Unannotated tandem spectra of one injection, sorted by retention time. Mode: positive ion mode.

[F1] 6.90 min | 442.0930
> 149.0232=488
> 149.0307=219
> 207.0716=248
> 208.0680=128
> 286.1923=120
> 286.2071=659
> 287.2047=171
> 337.0191=999
> 338.0344=151
> 401.1288=123

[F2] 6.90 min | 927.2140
> 380.9622=26
> 418.0802=29
> 439.0364=22
> 475.1004=714
> 476.1012=147
> 574.8889=39
> 641.8587=31
> 869.1081=22
> 909.1082=31
> 927.2042=999

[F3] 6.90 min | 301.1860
> 119.0847=145
> 133.1062=259
> 161.0945=188
> 163.1095=999
> 163.1176=817
> 164.1112=144
> 173.0991=236
> 175.1110=118
> 189.1310=132
> 226.2235=127

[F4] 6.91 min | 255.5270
> 88.0406=837
> 149.0219=999
> 171.1126=709
> 199.1378=931
> 212.1588=825
> 213.1447=922
> 213.1554=772
> 213.1665=841
> 227.1696=709
> 241.2000=871

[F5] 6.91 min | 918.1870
> 487.0451=254
> 488.0581=303
> 489.0541=308
> 489.0768=897
> 773.7213=193
> 899.3802=138
> 900.2020=352
> 901.1815=165
> 904.7914=150
> 918.1813=999

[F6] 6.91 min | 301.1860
> 133.1018=82
> 147.0761=130
> 163.1122=999
> 163.1244=140
> 164.1233=91
> 171.0916=93
> 187.1084=133
> 226.2175=87
> 227.2260=84
> 229.1613=84

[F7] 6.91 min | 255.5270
> 171.1023=321
> 182.0965=300
> 185.1250=264
> 197.1243=285
> 199.1362=999
> 213.1514=461
> 227.1614=414
> 237.1384=259
> 239.1561=259
> 241.1665=306

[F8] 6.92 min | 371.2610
> 142.1615=999
> 143.1622=291
> 149.0265=862
> 180.1387=602
> 209.1688=488
> 211.1749=416
> 211.1870=404
> 229.1999=319
> 253.1877=276
> 297.0418=383

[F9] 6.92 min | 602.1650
> 149.0244=690
> 207.0658=999
> 265.1080=526
> 266.1053=152
> 275.0867=539
> 355.0765=106
> 387.1202=464
> 411.0372=142
> 469.0815=545
> 509.1350=331

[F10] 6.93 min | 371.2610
> 142.1592=350
> 149.0204=999
> 149.0275=459
> 168.1446=208
> 180.1434=525
> 180.1526=268
> 211.1786=524
> 229.1903=254
> 253.1934=273
> 297.0450=220

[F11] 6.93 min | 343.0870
> 148.9676=135
> 149.0215=146
> 176.9580=192
> 176.9650=136
> 176.9756=148
> 185.0712=178
> 204.9757=202
> 219.9599=163
> 220.9426=157
> 220.9564=999

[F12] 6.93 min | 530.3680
> 100.1131=257
> 117.0899=999
> 147.1090=318
> 149.0229=205
> 163.0839=351
> 175.1331=836
> 207.0730=427
> 328.9729=222
> 413.2346=244
> 413.3087=214

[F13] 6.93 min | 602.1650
> 149.0251=798
> 207.0664=960
> 207.0756=390
> 265.1078=293
> 275.0826=324
> 355.0868=248
> 387.1213=261
> 469.0818=999
> 509.1375=526
> 510.1337=258

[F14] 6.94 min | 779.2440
> 349.1250=999
> 350.1273=112
> 475.1003=432
> 476.1057=46

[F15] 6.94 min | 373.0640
> 128.1537=48
> 137.0680=37
> 149.0224=999
> 150.0243=46
> 150.0326=86
> 204.9819=57
> 207.0662=235
> 237.1271=40
> 255.9990=45
> 297.0408=266

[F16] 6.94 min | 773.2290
> 207.0677=128
> 353.0055=125
> 411.0382=232
> 411.0568=161
> 469.0838=999
> 470.0911=218
> 639.1295=166
> 639.1556=142
> 715.2001=150
> 755.2714=199

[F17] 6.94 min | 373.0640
> 121.0310=79
> 149.0208=999
> 149.0295=913
> 150.0321=242
> 189.0541=105
> 207.0672=347
> 208.0659=86
> 275.1424=79
> 297.0380=354
> 297.0562=97

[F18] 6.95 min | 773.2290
> 204.0768=162
> 361.0614=148
> 403.1906=143
> 420.2057=246
> 432.1842=148
> 469.0781=999
> 681.1644=138
> 711.3013=192
> 716.1944=167
> 735.6052=153

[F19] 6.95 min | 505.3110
> 114.0992=282
> 177.0923=324
> 207.0685=999
> 265.1030=324
> 280.2056=393
> 320.8691=455
> 413.1241=282
> 436.1632=269
> 446.2268=538
> 488.2784=441

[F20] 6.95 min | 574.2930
> 117.0913=384
> 133.0870=999
> 207.0664=500
> 229.0455=347
> 265.1113=401
> 273.0995=847
> 385.0220=442
> 403.3299=615
> 411.0493=384
> 545.2798=485

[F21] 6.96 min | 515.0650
> 149.0246=90
> 158.1239=75
> 207.0683=98
> 215.0460=69
> 353.0008=84
> 398.3456=72
> 411.0385=116
> 417.0545=208
> 475.1014=999
> 479.2732=70

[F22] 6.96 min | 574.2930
> 118.0991=970
> 163.0761=660
> 191.1312=532
> 435.1258=766
> 487.0736=999
> 529.2934=785
> 533.1384=456
> 543.3141=621
> 557.2775=475
> 565.8284=436

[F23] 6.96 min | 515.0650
> 147.0482=60
> 393.2101=127
> 407.3312=113
> 411.0512=65
> 412.0598=104
> 417.0501=103
> 455.1821=84
> 471.1143=72
> 475.1021=999
> 497.3279=63

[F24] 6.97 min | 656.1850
> 132.0395=69
> 149.0283=106
> 193.0573=111
> 237.0749=999
> 238.0710=66
> 342.2137=64
> 531.2615=50
> 575.2770=61
> 576.3626=42
> 587.6826=101

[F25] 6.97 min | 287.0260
> 120.0799=200
> 132.9971=161
> 150.0337=325
> 157.0596=426
> 160.9911=247
> 167.9956=356
> 204.9884=494
> 206.1939=223
> 242.2520=180
> 247.1817=999

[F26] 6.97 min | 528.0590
> 163.0784=430
> 207.0702=999
> 250.2285=487
> 281.9348=478
> 339.1940=402
> 370.9676=558
> 370.9827=565
> 386.7396=411
> 429.0132=459
> 466.7542=612

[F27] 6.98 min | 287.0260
> 88.0772=244
> 149.0224=250
> 185.0966=234
> 195.0980=302
> 199.1131=317
> 204.9777=255
> 237.1184=229
> 247.1759=767
> 247.1889=999
> 270.2263=281

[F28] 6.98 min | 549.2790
> 139.0785=91
> 149.0190=114
> 207.0669=423
> 229.0480=999
> 247.0995=78
> 265.1051=148
> 439.2890=126
> 477.1709=83
> 489.3667=112
> 549.2778=430

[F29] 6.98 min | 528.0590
> 149.0256=433
> 207.0592=281
> 207.0702=626
> 323.1533=683
> 366.1854=400
> 405.2337=291
> 427.8229=458
> 429.2179=383
> 435.1132=999
> 478.6983=275

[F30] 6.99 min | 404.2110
> 121.1057=738
> 167.0789=599
> 172.1299=599
> 213.1443=584
> 237.0827=676
> 251.1330=676
> 313.0502=799
> 318.0610=599
> 318.6933=999
> 387.2638=630

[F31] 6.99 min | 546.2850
> 105.0381=244
> 149.0207=96
> 166.0913=298
> 207.0680=999
> 208.0758=296
> 322.1456=107
> 429.2632=94
> 432.3178=96
> 506.2405=112
> 546.2822=907

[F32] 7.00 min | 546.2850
> 124.0482=106
> 149.0205=245
> 149.0289=148
> 184.0829=117
> 207.0650=899
> 266.1196=106
> 322.1411=261
> 377.2230=223
> 528.4448=125
> 546.2811=999

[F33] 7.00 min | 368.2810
> 142.1590=367
> 224.1935=23
> 224.2367=999
> 224.2474=343
> 225.2425=160
> 235.1285=21
> 237.1538=22
> 368.2853=51

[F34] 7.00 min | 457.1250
> 149.0246=125
> 189.0559=327
> 190.0565=75
> 193.0502=192
> 207.0668=166
> 233.0952=69
> 297.0410=231
> 341.0656=999
> 342.0657=279
> 399.1035=88

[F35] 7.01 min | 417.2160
> 121.1014=323
> 196.1747=400
> 207.0803=466
> 210.1101=323
> 233.1161=266
> 334.8461=542
> 346.7001=999
> 359.1994=257
> 371.2387=362
> 381.2259=314

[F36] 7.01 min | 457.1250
> 149.0263=378
> 189.0545=453
> 193.0500=252
> 252.0971=109
> 284.0410=115
> 297.0464=212
> 331.0789=103
> 341.0635=999
> 342.0705=431
> 377.1870=113

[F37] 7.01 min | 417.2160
> 88.0868=966
> 118.0762=693
> 167.0698=660
> 173.0296=870
> 173.1451=999
> 205.1052=886
> 249.1202=677
> 313.3350=789
> 318.2142=757
> 379.3279=660

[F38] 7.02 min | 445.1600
> 100.1174=412
> 137.0669=391
> 207.0719=601
> 257.0907=999
> 319.0794=981
> 326.1939=391
> 341.1401=370
> 383.1877=461
> 384.2010=426
> 405.0904=398

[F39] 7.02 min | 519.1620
> 151.0348=719
> 212.1998=805
> 238.2110=621
> 250.1295=762
> 305.1033=999
> 319.1333=719
> 397.1537=846
> 473.2987=621
> 493.9082=565
> 496.2488=889

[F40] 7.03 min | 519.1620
> 156.1426=706
> 207.0592=621
> 207.0709=639
> 212.1996=738
> 247.0579=717
> 320.1706=901
> 323.1453=999
> 384.6877=575
> 496.2325=771
> 496.2466=970

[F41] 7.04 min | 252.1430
> 97.0732=394
> 150.0671=403
> 152.0627=394
> 180.0740=471
> 182.1010=394
> 194.0956=429
> 207.1264=359
> 208.1165=631
> 209.0952=596
> 236.1460=999

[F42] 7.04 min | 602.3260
> 207.0721=94
> 344.2301=79
> 360.1310=86
> 427.1667=86
> 520.2685=999
> 520.2961=94
> 521.2772=78
> 537.3160=79
> 544.0791=109
> 573.9585=127

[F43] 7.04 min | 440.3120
> 81.0790=947
> 124.0782=987
> 125.0861=385
> 136.0706=355
> 142.0931=999
> 149.0244=348
> 177.1372=467
> 287.2123=333
> 294.0079=326
> 400.2082=318

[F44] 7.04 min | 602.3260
> 133.0842=79
> 169.1239=75
> 265.1147=79
> 305.1814=77
> 407.1716=115
> 456.9287=168
> 458.2988=98
> 520.2709=999
> 521.2693=216
> 593.2800=79

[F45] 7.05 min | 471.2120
> 149.0223=999
> 173.1401=349
> 189.0618=595
> 207.0647=543
> 230.2205=332
> 265.1070=326
> 297.0350=420
> 333.1766=314
> 355.0742=749
> 355.0924=412

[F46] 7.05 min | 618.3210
> 110.0303=803
> 173.0970=666
> 349.1484=823
> 424.2292=744
> 448.2505=979
> 558.2799=842
> 573.3019=646
> 592.2304=783
> 598.9838=646
> 610.8856=999

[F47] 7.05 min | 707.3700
> 265.1068=836
> 341.1248=660
> 405.7132=803
> 405.9442=785
> 429.2038=731
> 430.2109=928
> 461.2993=999
> 491.7822=785
> 609.1461=731
> 702.8199=767

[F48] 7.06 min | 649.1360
> 70.0668=357
> 219.0280=341
> 245.2012=999
> 257.1011=420
> 300.0966=333
> 313.1265=349
> 451.2057=357
> 592.3019=357
> 609.0979=333
> 635.2747=492

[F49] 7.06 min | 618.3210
> 125.0256=401
> 147.1045=370
> 161.1140=315
> 230.0900=456
> 265.1141=527
> 331.2155=346
> 497.1512=999
> 525.2992=315
> 589.3473=441
> 609.8254=425

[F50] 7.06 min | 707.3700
> 325.0631=525
> 379.6827=461
> 413.2850=487
> 425.1084=474
> 428.2224=666
> 523.7227=436
> 556.3257=436
> 569.3333=615
> 661.3099=999
> 673.9235=551

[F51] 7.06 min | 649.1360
> 154.0714=584
> 222.1013=645
> 235.0643=553
> 294.1270=999
> 299.0916=614
> 301.1445=507
> 317.1211=538
> 631.1571=814
> 635.6620=845
> 641.4702=830

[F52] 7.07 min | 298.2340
> 112.1125=60
> 149.0231=54
> 156.1758=999
> 157.1761=217
> 157.1882=66
> 167.9993=50
> 216.1992=57
> 228.1825=52
> 238.2399=47
> 238.2511=84

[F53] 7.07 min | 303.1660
> 146.0769=132
> 161.0956=616
> 161.1093=102
> 162.1032=113
> 173.0988=205
> 175.0755=172
> 187.0490=123
> 189.0930=999
> 201.0925=589
> 243.1333=110

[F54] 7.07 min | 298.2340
> 109.1043=116
> 112.1148=65
> 119.0899=81
> 131.0875=107
> 145.0999=63
> 156.1742=999
> 156.1816=400
> 162.0776=69
> 216.1960=121
> 238.2588=139

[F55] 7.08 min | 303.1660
> 158.9829=106
> 161.0953=310
> 161.1031=123
> 173.0975=225
> 189.0912=999
> 190.0965=226
> 201.0933=661
> 202.0956=161
> 203.1077=102
> 221.1262=103

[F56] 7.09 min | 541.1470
> 149.0282=172
> 265.1059=999
> 265.1193=620
> 293.8515=232
> 295.1226=223
> 319.1556=162
> 321.1298=275
> 412.0410=180
> 434.7419=165
> 496.2552=363

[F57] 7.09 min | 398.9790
> 281.1358=731
> 308.1764=507
> 337.9771=731
> 358.2063=585
> 359.2211=741
> 370.1424=682
> 382.9695=810
> 382.9814=999
> 383.9787=570
> 383.9988=507

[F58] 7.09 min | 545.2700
> 114.0915=384
> 186.1859=266
> 217.0874=335
> 268.2596=345
> 268.2709=999
> 277.0618=389
> 279.0964=796
> 425.0732=351
> 486.3119=285
> 511.8990=274

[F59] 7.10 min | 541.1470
> 114.0978=212
> 207.0630=280
> 209.0984=167
> 233.0739=163
> 265.1043=999
> 265.1175=630
> 266.1082=470
> 323.1566=181
> 483.1463=298
> 510.2917=221

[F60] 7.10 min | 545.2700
> 249.1212=754
> 268.2643=500
> 278.1454=396
> 325.7937=678
> 378.3235=999
> 445.8590=990
> 504.1648=584
> 514.2734=594
> 515.0236=678
> 516.7751=565

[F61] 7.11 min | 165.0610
> 77.0412=116
> 91.0555=999
> 103.0531=226
> 104.0582=159
> 107.0618=121
> 121.0643=142
> 122.0720=130
> 131.0499=375
> 134.0979=142
> 139.0575=168

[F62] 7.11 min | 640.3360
> 87.0474=431
> 133.0886=454
> 175.0904=999
> 191.1008=513
> 191.1077=488
> 363.9631=443
> 431.6888=409
> 505.0110=431
> 582.2437=794
> 632.3688=681

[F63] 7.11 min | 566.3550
> 184.0779=999
> 198.1454=352
> 207.0658=780
> 318.0345=897
> 343.0893=341
> 396.2091=386
> 403.0968=375
> 531.2130=454
> 538.2638=352
> 538.5829=341

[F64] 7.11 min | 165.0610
> 84.9655=221
> 91.0539=999
> 91.0609=191
> 102.0269=178
> 103.0558=416
> 107.0505=356
> 124.0873=205
> 127.0563=162
> 128.0596=216
> 132.0562=216

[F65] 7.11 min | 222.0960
> 96.9444=133
> 165.0768=128
> 166.0755=121
> 176.0598=150
> 191.0019=180
> 206.0931=307
> 206.1050=118
> 207.0305=219
> 207.1057=999
> 208.1052=142

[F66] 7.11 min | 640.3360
> 100.1150=143
> 127.0446=106
> 159.0749=128
> 275.1651=173
> 387.2521=134
> 390.1431=116
> 391.2489=155
> 495.6043=113
> 612.3451=112
> 640.3314=999

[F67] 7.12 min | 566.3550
> 136.0431=723
> 176.0515=585
> 265.1119=999
> 276.1746=706
> 417.0114=792
> 484.2420=689
> 484.3043=689
> 494.3825=775
> 527.4446=895
> 536.3276=982

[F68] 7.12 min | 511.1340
> 149.0235=36
> 207.0651=167
> 208.0676=24
> 229.0468=45
> 265.1067=999
> 266.1121=120
> 305.1000=30
> 453.1151=55

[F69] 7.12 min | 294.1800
> 81.0756=64
> 91.0508=56
> 107.0842=74
> 109.0649=64
> 111.0418=89
> 119.0868=84
> 125.0600=44
> 135.1194=60
> 137.0607=999
> 161.0970=50

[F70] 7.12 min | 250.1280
> 91.0593=91
> 122.0981=50
> 126.0042=50
> 178.1583=49
> 179.1778=54
> 221.1154=54
> 221.1289=90
> 222.1302=94
> 223.1312=63
> 235.1371=999

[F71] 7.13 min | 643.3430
> 133.0835=148
> 215.0701=76
> 215.0974=76
> 241.0787=52
> 247.1068=146
> 265.1124=80
> 265.1241=78
> 473.7343=67
> 634.3608=57
> 643.3474=999

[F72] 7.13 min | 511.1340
> 149.0240=57
> 207.0658=185
> 229.0479=33
> 247.0601=21
> 265.1076=999
> 266.1116=100
> 305.0997=28
> 453.1192=58

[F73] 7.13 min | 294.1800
> 81.0705=184
> 93.0697=103
> 95.0848=94
> 111.0905=70
> 119.0878=70
> 137.0607=999
> 137.0691=258
> 151.0718=70
> 161.1377=70
> 177.1033=71

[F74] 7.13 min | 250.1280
> 105.0353=45
> 152.1479=31
> 164.1447=40
> 194.1909=35
> 205.1059=46
> 206.1933=45
> 221.1222=100
> 222.1253=86
> 235.1362=999
> 236.1371=108

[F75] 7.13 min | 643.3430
> 99.9933=674
> 154.0595=895
> 207.0615=488
> 207.1248=535
> 273.1149=616
> 454.1989=999
> 469.0880=614
> 513.7016=697
> 530.2740=500
> 609.8307=906

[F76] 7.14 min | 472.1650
> 149.0231=58
> 150.0311=56
> 207.0619=214
> 207.0735=84
> 208.0677=55
> 208.0996=56
> 248.1272=46
> 265.1085=999
> 266.1136=125
> 415.1328=64

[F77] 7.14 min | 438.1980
> 105.0391=293
> 207.0673=229
> 207.0780=211
> 256.7336=216
> 288.1685=487
> 357.1936=207
> 394.1877=309
> 394.2038=999
> 395.2036=345
> 395.2211=293

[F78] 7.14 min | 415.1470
> 95.0855=797
> 170.0572=999
> 185.1342=531
> 267.1794=518
> 286.1604=721
> 301.2270=632
> 311.2176=506
> 333.8714=657
> 375.1861=657
> 375.2257=582

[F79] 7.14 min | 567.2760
> 207.0665=412
> 265.1021=513
> 265.1141=999
> 287.0862=394
> 340.1996=440
> 361.0884=477
> 484.2698=678
> 503.3182=577
> 521.2525=348
> 533.2991=358

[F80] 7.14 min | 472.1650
> 149.0242=190
> 182.0961=50
> 190.0567=44
> 207.0655=271
> 207.0823=37
> 209.0782=33
> 265.1075=999
> 266.1129=204
> 329.0982=85
> 351.0819=32

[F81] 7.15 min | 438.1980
> 109.1050=133
> 124.0927=159
> 214.0868=88
> 230.0141=85
> 268.0523=88
> 327.1519=434
> 359.0804=102
> 365.7038=99
> 394.1999=999
> 398.2464=142

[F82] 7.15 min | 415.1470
> 152.0332=674
> 156.0650=629
> 183.1015=505
> 197.1359=663
> 219.1499=460
> 233.0340=449
> 242.1191=629
> 268.1873=999
> 315.0382=438
> 380.2708=438

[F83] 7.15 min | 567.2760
> 99.0452=213
> 207.0645=538
> 265.1073=999
> 413.3364=246
> 432.7186=187
> 501.7710=424
> 511.1775=228
> 524.2800=196
> 527.3516=219
> 549.3126=196

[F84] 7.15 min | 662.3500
> 189.0560=255
> 191.1080=228
> 207.0659=701
> 265.1057=999
> 326.1683=266
> 355.0782=315
> 372.2615=266
> 403.7750=277
> 462.7346=212
> 645.3271=228

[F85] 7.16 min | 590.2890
> 133.0879=594
> 175.1143=756
> 178.1212=594
> 341.1679=796
> 360.2742=553
> 361.2332=999
> 404.8128=796
> 440.2989=675
> 449.2643=715
> 561.2833=634

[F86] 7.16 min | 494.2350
> 126.0623=917
> 175.1096=721
> 189.0591=933
> 243.2227=884
> 265.1081=983
> 276.1172=704
> 338.0456=803
> 367.1252=786
> 413.1965=901
> 435.2638=999

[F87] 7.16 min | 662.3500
> 117.0901=999
> 207.0621=436
> 207.0688=249
> 239.1571=220
> 265.0963=220
> 265.1196=335
> 394.2120=235
> 487.2505=220
> 633.3544=255
> 636.3741=295

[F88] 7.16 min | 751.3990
> 363.1433=405
> 370.1782=445
> 505.2486=513
> 554.8790=999
> 561.2568=405
> 573.2837=500
> 634.3685=918
> 636.2704=486
> 708.8611=445
> 728.3969=607

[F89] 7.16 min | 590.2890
> 149.0188=876
> 150.0316=754
> 171.0076=958
> 266.1060=999
> 290.9949=774
> 324.7662=999
> 359.1989=795
> 487.3152=795
> 526.2356=958
> 573.8264=999

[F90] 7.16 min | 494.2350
> 95.0922=311
> 174.0075=260
> 207.1231=324
> 265.1014=486
> 352.1468=474
> 367.2285=389
> 453.2182=298
> 465.7382=999
> 485.2595=577
> 494.2277=785

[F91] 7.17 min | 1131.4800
> 328.2897=138
> 372.2702=173
> 632.2997=161
> 808.3316=77
> 809.3638=68
> 925.3995=111
> 969.3937=999
> 969.4254=489
> 970.4103=643
> 1087.4949=94

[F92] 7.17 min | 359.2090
> 105.0304=326
> 137.0934=364
> 137.1369=259
> 163.0715=602
> 163.0849=999
> 205.1194=215
> 206.1021=226
> 261.1187=286
> 271.1007=221
> 304.2774=232

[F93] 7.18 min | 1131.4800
> 261.0373=101
> 328.2925=95
> 372.2790=197
> 632.2928=149
> 808.3474=83
> 925.4265=111
> 969.4003=999
> 969.4426=332
> 970.4091=422
> 1087.4507=82

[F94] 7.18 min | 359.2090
> 105.0339=999
> 105.0400=328
> 120.0885=352
> 159.0133=295
> 163.0764=745
> 164.0779=230
> 194.1533=302
> 259.1201=331
> 300.2913=280
> 319.1595=338

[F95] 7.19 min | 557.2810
> 108.0400=279
> 112.1204=373
> 133.0698=322
> 149.0291=279
> 179.0351=423
> 248.1337=339
> 347.0577=347
> 351.1834=313
> 364.0968=347
> 538.6194=999

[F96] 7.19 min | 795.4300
> 307.1588=24
> 308.1992=35
> 408.2399=22
> 456.0705=29
> 521.7566=26
> 554.7913=23
> 645.3156=28
> 652.7010=24
> 705.2137=32
> 795.4315=999

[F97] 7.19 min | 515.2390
> 105.0745=284
> 190.0080=225
> 207.0725=999
> 208.0676=284
> 228.1350=251
> 379.7231=265
> 475.1044=271
> 497.1929=258
> 498.7707=271
> 507.7617=317

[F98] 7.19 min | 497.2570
> 149.0204=999
> 207.0658=739
> 215.0900=569
> 265.1103=716
> 313.1499=759
> 323.1491=759
> 394.2346=809
> 456.1957=589
> 456.7627=489
> 479.2701=520

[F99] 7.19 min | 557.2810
> 173.0959=640
> 205.0615=890
> 318.1970=921
> 341.1345=781
> 384.1954=531
> 385.0964=734
> 427.3578=859
> 434.7343=624
> 455.0320=999
> 479.2925=531

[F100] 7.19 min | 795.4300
> 555.8325=29
> 557.3022=38
> 613.1562=50
> 692.3886=42
> 694.0861=21
> 739.4856=24
> 751.1298=20
> 774.3245=20
> 778.9368=21
> 795.4364=999

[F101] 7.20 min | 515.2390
> 123.0922=883
> 164.1230=640
> 290.1306=666
> 313.1334=666
> 355.1018=512
> 389.2458=935
> 416.3247=628
> 425.2578=512
> 487.2460=743
> 507.2768=999

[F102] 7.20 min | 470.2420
> 149.0262=150
> 207.0622=182
> 207.0735=238
> 224.2388=999
> 225.2467=128
> 244.2206=138
> 265.1077=252
> 297.0432=150
> 429.2044=70
> 452.2349=74

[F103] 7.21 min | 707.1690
> 130.0524=850
> 147.0962=829
> 221.1291=659
> 248.1209=659
> 385.1957=999
> 426.0875=659
> 426.1552=722
> 483.1288=829
> 520.9021=680
> 661.2455=744

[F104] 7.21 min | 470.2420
> 149.0224=393
> 189.0594=344
> 207.0658=534
> 207.0754=616
> 224.2387=999
> 224.2530=269
> 297.0327=207
> 297.0533=460
> 355.0819=328
> 470.2381=214

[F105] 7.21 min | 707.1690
> 117.0928=159
> 263.1485=200
> 281.1152=265
> 442.2627=271
> 454.0611=194
> 484.1911=159
> 580.9221=371
> 662.2162=159
> 689.3455=241
> 707.1758=999

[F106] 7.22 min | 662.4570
> 59.0532=505
> 117.0941=834
> 175.1318=999
> 175.1388=465
> 297.2005=383
> 471.1759=375
> 471.3210=375
> 644.2408=589
> 645.2134=444
> 653.3493=512

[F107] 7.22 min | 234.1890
> 93.0667=626
> 105.0799=413
> 106.0651=932
> 115.0555=562
> 133.1036=999
> 161.0996=533
> 164.1440=439
> 176.1449=690
> 177.0628=746
> 177.1458=439

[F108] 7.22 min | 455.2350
> 149.1360=163
> 226.1268=168
> 257.1952=118
> 295.1566=203
> 310.1793=120
> 373.1532=165
> 374.1527=156
> 437.2507=999
> 437.2710=202
> 438.2602=205

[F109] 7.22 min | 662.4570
> 117.0862=625
> 117.0926=999
> 175.1389=910
> 233.1822=856
> 309.1089=874
> 380.2079=708
> 381.1400=561
> 578.3328=644
> 644.4365=442
> 662.4625=580

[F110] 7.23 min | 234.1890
> 83.0509=439
> 91.0600=439
> 106.0726=999
> 119.0863=573
> 136.0799=786
> 175.9291=386
> 176.1432=400
> 204.0857=439
> 220.1180=666
> 232.1146=546

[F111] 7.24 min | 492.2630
> 107.0915=883
> 133.0860=637
> 250.1131=695
> 305.1071=680
> 325.1593=724
> 334.1717=999
> 369.0964=637
> 404.2309=637
> 435.1472=709
> 443.6989=709

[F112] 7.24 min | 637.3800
> 155.0703=999
> 285.2309=856
> 358.2498=650
> 468.7333=666
> 495.0332=618
> 524.1882=713
> 534.2277=602
> 590.2578=682
> 595.2471=745
> 599.3126=713

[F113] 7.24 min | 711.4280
> 125.0642=567
> 236.0167=680
> 261.1473=371
> 335.2318=360
> 353.2416=391
> 521.2926=999
> 527.3171=989
> 619.5049=670
> 661.8006=422
> 667.2849=793

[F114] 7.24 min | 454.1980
> 198.8845=956
> 213.0691=856
> 282.1044=999
> 287.1221=828
> 336.2633=842
> 337.2431=671
> 372.1487=699
> 396.1797=674
> 413.1732=657
> 437.3205=726

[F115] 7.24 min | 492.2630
> 152.1132=935
> 207.0655=796
> 218.0459=594
> 320.2645=708
> 325.7147=999
> 376.1800=556
> 433.2653=910
> 448.1177=657
> 455.2297=556
> 472.0354=860

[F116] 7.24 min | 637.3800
> 72.0502=211
> 133.0869=146
> 155.0677=146
> 259.1342=185
> 347.1845=169
> 379.7859=253
> 381.1298=244
> 586.1973=153
> 623.3475=169
> 637.3735=999

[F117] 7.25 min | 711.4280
> 262.2271=942
> 263.1469=577
> 265.1766=619
> 490.2365=591
> 506.3151=507
> 548.7426=535
> 590.4344=478
> 638.6635=999
> 639.2067=563
> 641.3806=732

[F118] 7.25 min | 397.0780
> 196.2038=319
> 196.2139=347
> 203.0902=367
> 217.0538=292
> 301.2437=476
> 356.1895=272
> 357.1663=469
> 357.1843=999
> 357.2077=258
> 361.2141=387

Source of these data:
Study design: Root exudates of about 19 cover crop species were profiled by untapped LC-MS/MS in data-dependent acquisition mode. Each species has about three replicates, alongside pooled QC and blank samples. The design supports comparing exudate profiles between species.
Preparation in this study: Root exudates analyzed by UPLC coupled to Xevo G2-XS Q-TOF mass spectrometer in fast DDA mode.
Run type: pooled QC
Title: CoverCrop RootExudates LCMS/MS DDA
MassIVE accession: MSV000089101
